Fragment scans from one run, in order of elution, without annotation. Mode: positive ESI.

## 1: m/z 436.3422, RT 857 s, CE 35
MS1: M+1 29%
# big peaks
391.012
# mid-size peaks
390.278

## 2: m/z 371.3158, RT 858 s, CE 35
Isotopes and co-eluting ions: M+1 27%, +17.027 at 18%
# big peaks
129.064, 146.934, 240.983, 259.029, 354.986
# mid-size peaks
111.151, 240.203, 329.806, 353.002
# small peaks
342.719

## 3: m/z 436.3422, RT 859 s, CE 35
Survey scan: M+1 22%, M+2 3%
# big peaks
391.148
# mid-size peaks
390.437
# small peaks
394.835, 417.713, 421.247

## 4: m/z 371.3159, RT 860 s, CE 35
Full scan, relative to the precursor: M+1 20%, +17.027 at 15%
# big peaks
129.020, 147.075, 240.849, 259.115, 355.162
# mid-size peaks
111.091, 258.091, 324.852, 326.084, 352.970

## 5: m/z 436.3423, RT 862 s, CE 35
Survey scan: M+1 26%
# big peaks
390.951
# small peaks
149.019

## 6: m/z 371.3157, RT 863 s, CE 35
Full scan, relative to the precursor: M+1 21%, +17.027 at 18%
# big peaks
129.096, 146.915, 259.072, 355.088
# mid-size peaks
110.982, 241.101, 325.023, 329.880, 335.277, 353.103

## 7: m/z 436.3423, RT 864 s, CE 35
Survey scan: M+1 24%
# big peaks
391.061
# mid-size peaks
390.353
# small peaks
149.012, 394.786

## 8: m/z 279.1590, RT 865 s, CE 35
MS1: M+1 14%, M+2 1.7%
# big peaks
149.036, 204.978, 237.961
# mid-size peaks
167.100, 201.175, 260.898
# small peaks
218.980, 221.103, 251.184, 255.311

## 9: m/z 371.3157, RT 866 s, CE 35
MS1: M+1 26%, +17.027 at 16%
# big peaks
128.932, 146.983, 240.781, 258.958, 355.114
# mid-size peaks
111.106, 329.788, 352.969
# small peaks
311.098, 325.155

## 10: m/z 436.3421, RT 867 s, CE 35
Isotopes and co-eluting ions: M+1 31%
# big peaks
391.033
# mid-size peaks
390.429

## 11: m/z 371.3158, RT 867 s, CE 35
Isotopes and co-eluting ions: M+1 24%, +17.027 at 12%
# big peaks
129.011, 147.081, 259.156, 355.068
# mid-size peaks
111.063, 241.153, 329.816, 352.925
# small peaks
338.112, 349.841

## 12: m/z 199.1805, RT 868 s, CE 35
# big peaks
74.098, 100.110, 157.988, 181.092
# mid-size peaks
157.093
# small peaks
72.049, 111.072, 126.985, 153.166, 155.052

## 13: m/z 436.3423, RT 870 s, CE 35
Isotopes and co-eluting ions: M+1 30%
# big peaks
390.446, 391.137
# small peaks
418.066

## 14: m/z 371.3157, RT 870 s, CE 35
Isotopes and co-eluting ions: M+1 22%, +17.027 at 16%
# big peaks
129.039, 146.961, 240.803, 259.115, 355.172
# mid-size peaks
110.971, 325.922, 329.919, 352.840
# small peaks
326.910

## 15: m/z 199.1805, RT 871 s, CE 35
# big peaks
74.013, 100.085, 157.980, 181.142
# mid-size peaks
117.038
# small peaks
121.118, 152.958, 157.067, 162.994, 184.040

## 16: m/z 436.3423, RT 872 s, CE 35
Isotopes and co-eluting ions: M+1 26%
# big peaks
391.045

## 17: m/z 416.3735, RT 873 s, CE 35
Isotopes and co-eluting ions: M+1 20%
# big peaks
371.160
# mid-size peaks
327.809, 353.086, 355.829, 370.047, 375.003, 380.053, 392.795, 397.878, 398.934

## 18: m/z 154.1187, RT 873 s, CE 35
# big peaks
109.984, 113.075, 136.176
# mid-size peaks
68.970, 71.097, 72.002, 91.079, 112.128, 133.054, 145.140

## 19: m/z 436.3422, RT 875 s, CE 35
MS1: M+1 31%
# big peaks
391.015

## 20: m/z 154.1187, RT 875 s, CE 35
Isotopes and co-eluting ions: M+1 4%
# big peaks
109.861, 112.962, 133.904, 136.110
# mid-size peaks
71.057, 112.106, 113.977, 126.099, 132.842, 137.055

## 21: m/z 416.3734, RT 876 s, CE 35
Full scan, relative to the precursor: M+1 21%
# big peaks
371.220, 374.923
# mid-size peaks
370.266, 376.039, 398.047, 398.937, 407.969
# small peaks
327.052, 357.045, 379.731

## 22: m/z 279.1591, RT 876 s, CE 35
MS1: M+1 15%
# big peaks
149.105, 204.823, 237.877
# mid-size peaks
167.085, 201.131, 260.952
# small peaks
221.190, 223.123, 234.255, 262.888

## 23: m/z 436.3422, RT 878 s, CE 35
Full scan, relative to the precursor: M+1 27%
# big peaks
390.965
# small peaks
149.162

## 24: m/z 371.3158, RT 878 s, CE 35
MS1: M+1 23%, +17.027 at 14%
# big peaks
129.121, 147.019, 258.958, 355.110
# mid-size peaks
110.995, 241.094, 352.941
# small peaks
326.205, 329.864, 330.911

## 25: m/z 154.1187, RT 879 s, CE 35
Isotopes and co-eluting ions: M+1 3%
# big peaks
110.012, 113.125, 125.982, 133.840
# mid-size peaks
57.071, 91.972, 94.031, 96.109, 110.987, 144.963

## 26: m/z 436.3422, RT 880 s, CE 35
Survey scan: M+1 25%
# big peaks
391.053

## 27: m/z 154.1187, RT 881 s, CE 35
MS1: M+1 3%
# big peaks
109.972, 113.103, 125.953, 134.096, 136.091
# mid-size peaks
68.950, 71.009, 91.001, 96.129, 142.028

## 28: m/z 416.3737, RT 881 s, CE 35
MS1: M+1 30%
# big peaks
370.953
# mid-size peaks
325.959, 341.815, 369.772, 375.959, 380.037, 399.051, 407.055
# small peaks
329.045, 378.065

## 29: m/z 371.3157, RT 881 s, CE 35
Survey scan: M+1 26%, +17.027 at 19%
# big peaks
129.000, 147.091, 240.961, 258.990, 355.193
# mid-size peaks
240.056, 326.021, 329.846, 353.124, 362.278

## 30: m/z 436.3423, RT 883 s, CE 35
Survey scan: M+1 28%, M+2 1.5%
# big peaks
391.186

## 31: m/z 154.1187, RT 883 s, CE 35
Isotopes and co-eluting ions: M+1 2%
# big peaks
71.073, 110.040, 113.127, 126.002
# mid-size peaks
91.050, 95.055, 96.089, 111.055, 136.970, 142.837

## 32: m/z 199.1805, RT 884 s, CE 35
# big peaks
74.064, 100.120, 158.033
# mid-size peaks
117.089, 180.995
# small peaks
97.131, 111.123, 127.101, 153.118, 171.099

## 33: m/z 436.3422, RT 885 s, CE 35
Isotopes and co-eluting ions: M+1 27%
# big peaks
390.983

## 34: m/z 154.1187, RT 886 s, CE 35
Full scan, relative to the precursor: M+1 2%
# big peaks
71.103, 110.001, 126.106, 135.984
# mid-size peaks
69.032, 91.059, 95.117, 114.091, 134.164, 143.021

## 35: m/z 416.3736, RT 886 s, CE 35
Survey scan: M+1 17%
# big peaks
371.106, 406.965
# mid-size peaks
369.891, 371.755, 380.069, 385.342, 393.161, 398.291
# small peaks
328.954, 390.875

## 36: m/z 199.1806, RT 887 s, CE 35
# big peaks
74.106, 100.092, 158.041, 181.216
# mid-size peaks
117.128, 127.035, 163.064, 190.089
# small peaks
171.167, 175.902

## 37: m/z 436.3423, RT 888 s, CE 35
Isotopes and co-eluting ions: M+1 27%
# big peaks
390.976
# mid-size peaks
390.326
# small peaks
394.972

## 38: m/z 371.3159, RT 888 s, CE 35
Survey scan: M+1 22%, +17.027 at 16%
# big peaks
129.051, 146.958, 259.013, 355.241
# mid-size peaks
111.138, 241.267, 329.979, 352.978
# small peaks
325.269, 348.095

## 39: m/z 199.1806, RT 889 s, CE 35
# big peaks
100.075, 157.963
# mid-size peaks
117.107, 163.196, 181.153
# small peaks
71.960, 127.042, 139.074, 171.070, 183.968

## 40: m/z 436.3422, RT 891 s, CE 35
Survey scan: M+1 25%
# big peaks
391.180
# small peaks
279.088

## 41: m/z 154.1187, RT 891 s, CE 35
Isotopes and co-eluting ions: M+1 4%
# big peaks
109.968, 113.131, 126.003, 136.026
# mid-size peaks
71.051, 90.918, 94.054, 98.122, 113.980, 142.078

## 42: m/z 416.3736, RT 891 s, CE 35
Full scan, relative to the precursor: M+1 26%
# big peaks
370.892
# mid-size peaks
309.951, 360.062, 371.654, 375.136, 376.108, 380.125, 400.046, 401.782, 407.309

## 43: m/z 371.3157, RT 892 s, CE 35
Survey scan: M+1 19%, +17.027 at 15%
# big peaks
129.123, 147.028, 259.066, 355.039
# mid-size peaks
111.046, 241.110, 330.021, 352.800
# small peaks
314.864, 326.289

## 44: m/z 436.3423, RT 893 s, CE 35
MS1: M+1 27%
# big peaks
391.011
# mid-size peaks
390.364

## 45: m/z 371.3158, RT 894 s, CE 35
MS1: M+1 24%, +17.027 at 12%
# big peaks
129.128, 147.035, 240.800, 259.139, 355.115
# mid-size peaks
111.119, 326.024, 329.850, 334.918, 353.026

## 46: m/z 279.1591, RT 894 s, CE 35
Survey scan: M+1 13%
# big peaks
149.111, 204.947
# mid-size peaks
167.057, 201.165, 237.840, 261.317
# small peaks
202.193, 221.146, 223.131, 235.171

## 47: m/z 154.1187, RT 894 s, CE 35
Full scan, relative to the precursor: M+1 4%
# big peaks
71.008, 110.014, 113.030, 125.995, 136.161
# mid-size peaks
94.087, 96.031, 112.103, 113.887, 137.051

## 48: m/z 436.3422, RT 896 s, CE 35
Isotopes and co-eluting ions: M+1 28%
# big peaks
391.061
# mid-size peaks
390.417

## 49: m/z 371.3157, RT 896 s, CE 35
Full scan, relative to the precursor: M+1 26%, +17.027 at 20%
# big peaks
128.957, 147.095, 241.065, 259.013, 355.161
# mid-size peaks
111.134, 240.161, 311.236, 324.984, 353.135

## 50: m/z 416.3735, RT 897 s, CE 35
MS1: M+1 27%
# big peaks
370.975
# mid-size peaks
288.101, 352.727, 355.822, 374.891, 388.271, 392.862, 398.089, 399.412, 407.078

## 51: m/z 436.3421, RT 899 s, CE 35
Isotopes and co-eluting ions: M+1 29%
# big peaks
390.948

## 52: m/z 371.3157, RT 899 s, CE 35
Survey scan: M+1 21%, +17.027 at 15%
# big peaks
129.011, 146.962, 259.065, 355.061
# mid-size peaks
111.010, 241.177, 330.019, 353.011
# small peaks
350.974, 354.409

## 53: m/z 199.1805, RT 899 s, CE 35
# big peaks
74.038, 100.047, 158.019, 181.111
# mid-size peaks
117.122, 153.078, 163.116
# small peaks
72.101, 126.942, 155.108

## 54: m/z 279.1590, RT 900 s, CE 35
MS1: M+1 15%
# big peaks
149.100, 204.935, 237.999
# mid-size peaks
167.127, 201.126, 260.799
# small peaks
202.252, 233.072, 242.823, 264.156

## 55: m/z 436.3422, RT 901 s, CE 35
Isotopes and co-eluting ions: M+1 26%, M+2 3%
# big peaks
391.055
# mid-size peaks
390.443
# small peaks
279.054, 394.918

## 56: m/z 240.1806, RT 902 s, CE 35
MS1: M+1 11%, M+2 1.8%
# big peaks
195.102
# mid-size peaks
198.940
# small peaks
193.976

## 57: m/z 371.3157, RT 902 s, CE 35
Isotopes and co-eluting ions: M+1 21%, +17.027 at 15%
# big peaks
129.046, 147.069, 240.728, 259.085, 355.139
# mid-size peaks
111.147, 326.400, 330.018, 352.895
# small peaks
334.838

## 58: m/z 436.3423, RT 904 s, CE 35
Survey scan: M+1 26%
# big peaks
390.915

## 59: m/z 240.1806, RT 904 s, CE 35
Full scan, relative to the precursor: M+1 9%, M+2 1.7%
# big peaks
195.123
# small peaks
194.006, 198.982

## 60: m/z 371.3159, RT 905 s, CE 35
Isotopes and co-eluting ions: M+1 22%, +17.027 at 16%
# big peaks
129.052, 147.059, 240.731, 258.961, 355.163
# mid-size peaks
324.949, 329.985, 334.854, 350.201, 352.734

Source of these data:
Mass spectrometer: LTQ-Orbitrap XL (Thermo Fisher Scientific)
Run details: blank injection
Study: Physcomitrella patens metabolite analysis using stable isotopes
